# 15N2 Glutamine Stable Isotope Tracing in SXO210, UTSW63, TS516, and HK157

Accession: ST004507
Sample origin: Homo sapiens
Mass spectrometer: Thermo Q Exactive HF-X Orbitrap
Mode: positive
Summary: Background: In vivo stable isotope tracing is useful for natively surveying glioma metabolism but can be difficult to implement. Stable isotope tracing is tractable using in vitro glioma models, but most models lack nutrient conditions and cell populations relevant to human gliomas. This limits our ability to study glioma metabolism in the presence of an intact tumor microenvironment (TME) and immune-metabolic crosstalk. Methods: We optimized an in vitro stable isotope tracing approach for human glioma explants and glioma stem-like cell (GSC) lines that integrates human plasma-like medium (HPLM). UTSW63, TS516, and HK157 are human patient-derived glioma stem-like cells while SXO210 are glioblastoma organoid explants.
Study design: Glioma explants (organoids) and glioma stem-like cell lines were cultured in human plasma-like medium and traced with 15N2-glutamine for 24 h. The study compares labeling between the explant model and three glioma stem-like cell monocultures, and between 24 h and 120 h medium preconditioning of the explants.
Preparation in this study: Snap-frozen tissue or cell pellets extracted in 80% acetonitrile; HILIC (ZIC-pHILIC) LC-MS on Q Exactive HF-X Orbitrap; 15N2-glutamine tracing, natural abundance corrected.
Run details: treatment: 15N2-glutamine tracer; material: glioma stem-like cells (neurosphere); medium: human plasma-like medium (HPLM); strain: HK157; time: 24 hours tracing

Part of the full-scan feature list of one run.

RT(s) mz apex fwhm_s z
651 382.875 4.3e4 53 -
651 156.980 4.2e4 90 -
651 529.922 3.8e4 13 -
651 545.908 3.6e4 11 -
651 547.969 3.2e4 14 -
651 97.028 3.0e4 20 -
651 300.861 2.4e4 9 -
652 122.107 5.3e4 28 -
652 502.000 4.4e4 9 -
652 260.906 4.1e4 60 -
652 548.967 3.9e4 12 -
652 396.989 2.5e4 25 -
652 388.226 2.4e4 11 -
652 200.967 2.3e4 40 -
654 176.875 6.0e4 42 -
654 128.070 5.3e4 49 -
655 122.078 5.3e4 11 -
655 72.081 5.2e4 49 -
655 168.945 4.5e4 39 -
655 187.126 4.4e4 70 -
655 164.929 4.2e4 46 -
655 544.912 3.5e4 20 -
655 251.054 3.0e4 48 -
655 209.012 2.6e4 28 -
655 404.175 2.4e4 21 -
655 85.028 2.2e4 12 -
656 104.992 1.3e5 88 -
656 115.094 4.9e4 21 -
656 77.071 2.6e4 31 -
656 235.080 2.4e4 23 -
656 171.132 2.2e4 21 -
656 354.857 2.2e4 11 -
657 157.133 6.7e4 273 -
657 278.902 5.0e4 105 -
657 224.844 4.8e4 22 -
657 177.086 2.2e4 13 -
657 239.138 2.1e4 22 -
658 148.060 3.1e4 11 -
658 110.060 2.4e4 43 -
659 244.932 4.6e4 76 -
659 274.953 3.4e4 13 -
659 149.044 2.6e4 34 -
659 526.811 2.4e4 12 -
661 236.997 7.9e4 12 -
661 252.971 5.3e4 14 -
661 483.989 5.3e4 14 -
661 158.922 4.3e4 29 -
661 258.979 3.5e4 9 -
661 131.090 2.7e4 14 -
661 387.970 2.4e4 15 -
661 376.970 2.1e4 21 -
661 506.969 2.1e4 12 -
662 652.840 2.4e4 8 -
663 122.083 8.6e4 15 -
663 213.098 8.1e4 40 -
663 484.987 5.6e4 18 -
663 164.128 3.2e4 33 -
663 220.925 2.8e4 43 -
664 224.908 3.3e4 72 -
664 412.963 2.5e4 38 -
664 148.073 2.3e4 20 -
665 122.078 3.9e4 8 -
666 122.085 4.2e4 8 -
666 485.984 4.2e4 13 -
666 252.048 2.9e4 18 -
666 388.226 2.1e4 12 -
668 202.885 2.1e4 25 -
669 432.084 2.6e4 42 -
669 118.089 2.5e4 18 -
669 89.034 2.4e4 27 -
670 199.998 5.2e4 56 -
670 90.074 3.6e4 14 -
670 446.083 3.0e4 5 -
671 171.112 1.7e5 22 -
671 424.100 6.8e4 9 -
671 184.919 6.5e4 136 -
672 302.822 3.4e4 14 -
672 284.847 2.9e4 13 -
672 280.849 2.6e4 7 -
674 286.848 4.2e4 12 -
675 132.076 3.0e5 6 -
675 122.084 7.9e4 4 -
675 118.088 3.1e4 9 -
675 300.821 2.9e4 12 -
675 283.849 2.6e4 8 -
675 118.065 2.6e4 38 -
675 148.060 2.4e4 23 -
675 299.822 2.3e4 8 -
676 151.096 2.7e4 11 -
676 496.867 2.3e4 16 -
677 122.074 2.7e4 38 -
677 216.011 2.4e4 19 -
678 162.034 1.3e5 38 -
679 203.150 1.7e5 19 1
679 90.074 4.0e4 11 -
679 313.112 2.5e4 39 -
679 89.086 2.2e4 110 -
679 89.072 2.2e4 13 -
681 157.097 2.3e4 11 -
682 294.876 3.9e4 40 -
682 107.966 2.2e4 41 -
683 208.934 3.1e4 60 -
684 120.966 2.1e4 15 -
686 177.086 2.7e4 15 -
686 118.088 2.2e4 7 -
686 281.050 2.1e4 23 -
688 150.112 3.1e5 187 -
688 298.186 8.5e4 16 -
688 115.050 2.6e4 26 -
688 412.888 2.2e4 12 -
688 365.206 2.2e4 12 -
688 316.953 2.2e4 22 -
689 523.996 9.2e4 18 -
689 193.133 2.7e4 16 -
689 202.068 2.7e4 7 -
689 234.909 2.4e4 22 -
689 477.872 2.2e4 26 -
689 167.110 2.1e4 35 -
690 189.159 1.8e5 18 -
690 526.987 2.8e4 20 -
691 218.149 2.4e4 20 -
691 668.813 2.3e4 36 -
691 85.076 2.1e4 33 -
692 524.993 5.1e4 19 -
692 250.891 4.9e4 104 -
692 122.078 4.3e4 14 -
692 178.035 2.6e4 60 -
692 236.898 2.3e4 21 -
692 305.898 2.2e4 22 -
695 158.165 2.4e4 68 -
695 179.128 2.4e4 18 -
696 525.990 4.1e4 13 -
696 546.975 2.4e4 8 -
697 185.128 4.1e4 18 -
697 625.999 2.8e4 13 -
697 274.993 2.6e4 13 -
697 118.110 2.4e4 64 -
697 250.037 2.3e4 19 -
698 132.076 1.3e5 8 -
698 406.004 9.2e4 12 -
698 76.075 5.3e4 11 -
698 604.018 4.1e4 12 -
698 407.002 3.3e4 12 -
698 625.002 3.0e4 7 -
698 418.891 2.7e4 29 -
698 132.084 2.3e4 28 -
699 405.008 9.7e4 11 -
699 369.248 6.3e4 20 -
699 603.021 5.1e4 9 -
699 122.078 4.5e4 9 -
699 357.248 3.2e4 21 -
699 510.837 2.3e4 49 -
699 640.976 2.2e4 9 -
700 90.074 4.9e4 27 -
700 296.101 2.6e4 70 -
700 89.073 2.2e4 8 -
702 97.028 6.8e4 11 -
703 375.007 5.0e4 93 -
704 118.063 2.6e4 106 -
704 89.055 2.6e4 127 -
704 148.060 2.4e4 9 -
704 131.129 2.1e4 9 -
705 94.929 1.6e5 148 -
705 159.112 2.3e4 26 -
706 162.899 5.7e4 109 -
706 200.893 4.5e4 46 -
706 97.076 3.5e4 71 -
706 340.881 2.3e4 43 -
708 80.954 3.8e4 15 -
708 139.987 2.5e4 22 -
708 127.050 2.5e4 6 -
708 204.097 2.2e4 16 -
709 72.081 1.6e5 28 -
709 207.017 5.6e4 15 -
709 339.883 2.2e4 8 -
709 334.910 2.2e4 35 -
709 142.086 2.1e4 25 -
710 394.874 3.1e4 22 -
710 668.814 3.0e4 73 -
710 107.967 2.2e4 6 -
710 105.074 2.1e4 21 -
711 117.067 3.1e4 22 -
711 388.226 2.6e4 12 -
711 178.986 2.5e4 22 -
711 336.943 2.2e4 14 -
711 306.857 2.2e4 19 -
712 170.128 3.0e5 131 1
712 290.883 2.8e4 68 -
712 209.012 2.4e4 27 -
712 341.017 2.4e4 7 -
712 121.101 2.3e4 56 -
713 115.086 1.7e5 16 -
713 89.107 5.5e4 48 -
713 420.831 2.8e4 100 -
715 117.102 5.7e4 48 -
715 134.094 5.4e4 19 -
715 220.925 3.3e4 19 -
715 172.096 2.4e4 42 -
715 141.065 2.4e4 14 -
716 125.107 3.7e4 9 -
716 224.908 2.8e4 8 -
716 196.877 2.3e4 53 -
716 365.206 2.2e4 27 -
716 495.881 2.1e4 21 -
718 339.970 3.0e4 7 -
718 157.097 2.5e4 56 -
718 391.283 2.1e4 12 -
719 122.089 3.1e4 33 -
719 276.195 2.3e4 30 -
719 252.971 2.3e4 13 -
720 234.917 3.1e4 82 -
720 224.062 2.8e4 36 -
722 136.061 1.5e5 18 -
722 149.059 2.9e4 34 -
722 143.106 2.3e4 11 -
722 151.096 2.1e4 30 -
723 111.091 7.1e4 68 -
723 122.078 3.2e4 12 -
723 328.160 3.2e4 9 -
723 270.021 2.2e4 12 -
724 455.813 2.5e4 6 -
724 171.132 2.3e4 12 -
725 156.990 2.3e4 63 -
726 213.098 8.3e4 48 -
726 184.888 5.2e4 12 -
726 188.175 2.8e4 26 -
726 145.007 2.7e4 20 -
726 122.074 2.2e4 22 -
727 136.061 1.5e5 30 -
727 512.782 3.8e4 11 -
727 178.986 2.7e4 55 -
727 256.857 2.5e4 25 -
729 178.880 3.9e4 15 -
729 496.810 2.8e4 7 -
729 379.873 2.3e4 13 -
729 159.112 2.2e4 40 -
730 162.906 8.4e4 20 -
730 224.842 5.6e4 26 -
730 216.836 3.7e4 9 -
730 352.935 2.2e4 7 -
731 200.862 6.2e4 22 -
731 193.133 2.8e4 43 -
731 153.091 2.3e4 19 -
731 170.117 2.1e4 11 -
732 122.106 6.3e4 14 -
732 240.883 3.1e4 12 -
732 204.097 2.4e4 14 -
732 147.076 2.3e4 35 -
732 148.096 2.2e4 54 -
733 94.045 2.4e4 16 -
733 251.054 2.2e4 8 -
733 89.072 2.2e4 14 -
734 122.078 5.1e4 20 -
734 118.065 3.3e4 13 -
736 472.790 3.1e4 26 -
736 456.817 2.9e4 20 -
736 107.085 2.5e4 94 -
736 239.148 2.2e4 33 -
737 115.094 2.4e4 47 -
737 179.990 2.4e4 56 -
738 299.942 2.7e4 34 -
738 89.086 2.3e4 82 -
738 478.875 2.3e4 8 -
739 178.035 2.2e4 14 -
739 204.097 2.1e4 16 -
740 281.050 2.6e4 56 -
740 85.076 2.1e4 41 -
741 460.822 2.1e4 12 -
743 512.842 2.8e4 65 -
743 352.936 2.7e4 19 -
744 432.084 3.5e4 14 -
744 222.984 2.3e4 14 -
745 139.061 4.2e4 56 -
745 98.919 2.2e4 32 -
746 391.875 5.2e4 33 -
746 195.122 3.3e4 33 -
746 110.071 2.6e4 23 -
746 370.121 2.4e4 16 -
747 373.097 3.3e4 89 -
748 194.102 3.5e4 22 -
748 331.944 2.9e4 27 -
748 151.115 2.3e4 30 -
748 223.000 2.3e4 12 -
750 90.074 4.2e4 9 -
750 233.967 3.8e4 29 -
750 240.094 3.4e4 108 -
750 588.799 2.6e4 35 -
750 240.097 2.1e4 13 -
750 194.996 2.1e4 7 -
751 178.035 2.6e4 25 -
751 432.886 2.5e4 33 -
751 381.078 2.4e4 12 -
753 139.050 3.2e4 68 -
753 456.811 3.1e4 14 -
753 398.849 2.9e4 74 -
753 542.814 2.5e4 63 -
753 412.887 2.5e4 60 -
754 552.832 2.9e4 20 -
754 338.341 2.6e4 22 -
754 210.121 2.4e4 7 -
754 112.112 2.3e4 18 -
754 396.915 2.3e4 20 -
755 802.755 3.4e4 16 -
755 294.876 3.1e4 9 -
755 628.380 2.9e4 9 -
755 393.908 2.6e4 19 -
755 300.940 2.6e4 37 -
755 143.106 2.6e4 28 -
755 356.891 2.3e4 12 -
755 148.060 2.2e4 18 -
757 90.074 4.1e4 6 -
757 466.140 2.8e4 19 -
758 95.085 6.6e4 132 -
758 252.971 2.2e4 11 -
759 290.268 3.6e4 41 -
759 96.927 2.6e4 26 -
759 138.066 2.4e4 9 -
760 477.872 3.8e4 44 -
760 388.225 2.5e4 33 -
760 454.856 2.4e4 15 -
761 395.943 2.4e4 13 -
761 371.996 2.3e4 6 -
763 274.943 2.2e4 9 -
764 124.085 3.5e4 44 -
764 171.132 3.1e4 26 -
764 690.794 3.0e4 29 -
764 145.008 3.0e4 33 -
764 338.907 2.6e4 43 -
764 299.061 2.6e4 105 -
764 127.050 2.3e4 18 -
765 246.180 1.0e5 26 -
765 434.866 2.8e4 28 -
766 153.063 4.9e4 36 -
766 105.042 3.4e4 22 -
766 296.102 2.7e4 27 -
767 248.034 8.3e4 22 -
767 146.081 4.7e4 26 -
767 90.074 4.4e4 10 -
767 118.068 4.1e4 16 -
767 314.146 3.3e4 29 -
767 228.195 3.1e4 56 -
767 316.954 2.3e4 19 -
767 239.105 2.1e4 29 -
768 84.044 1.6e5 26 -
768 194.044 1.4e5 10 -
768 212.054 8.6e4 12 -
768 419.969 5.2e4 13 -
768 425.977 4.7e4 12 -
768 405.198 4.4e4 37 -
768 202.068 4.1e4 51 -
768 159.112 2.5e4 14 -
768 372.070 2.3e4 18 -
770 361.028 7.8e4 9 -
770 122.056 7.3e4 46 -
770 200.058 5.9e4 15 -
770 597.946 4.7e4 10 -
770 180.086 4.5e4 46 -
770 501.959 4.3e4 9 -
770 139.111 4.2e4 55 -
770 410.003 3.8e4 13 -
770 337.941 3.5e4 14 -
770 555.145 3.5e4 6 -
770 240.049 2.9e4 8 -
771 345.055 2.3e5 8 -
771 323.073 1.9e5 9 -
771 464.003 1.1e5 12 -
771 403.995 1.1e5 12 -
771 315.079 1.1e5 13 -
771 130.050 9.4e4 14 -
771 258.060 8.3e4 8 -
771 286.055 6.7e4 8 -
771 479.977 5.4e4 9 -
771 383.010 4.3e4 8 -
771 164.091 4.2e4 10 -
771 701.919 3.5e4 7 -
771 365.206 3.0e4 30 -
771 197.053 2.5e4 32 -
771 301.042 2.4e4 13 -
771 148.060 2.2e4 7 -
772 382.013 2.5e5 12 1
772 304.065 2.1e5 12 1
772 388.021 1.3e5 12 -
772 276.070 1.0e5 10 -
772 214.090 7.9e4 20 -
772 224.842 7.8e4 16 -
772 285.068 7.0e4 8 -
772 74.097 7.0e4 29 -
772 581.972 6.9e4 9 -
772 129.102 5.3e4 19 -
772 485.985 4.8e4 7 -
772 367.036 4.0e4 9 -
772 523.941 4.0e4 10 -
772 397.987 3.8e4 12 -
772 193.133 3.0e4 43 -
772 441.951 2.8e4 8 -
772 195.122 2.7e4 7 -
773 140.985 1.6e5 42 -
773 406.054 4.7e4 10 -
773 232.061 4.2e4 30 -
773 115.094 3.6e4 20 -
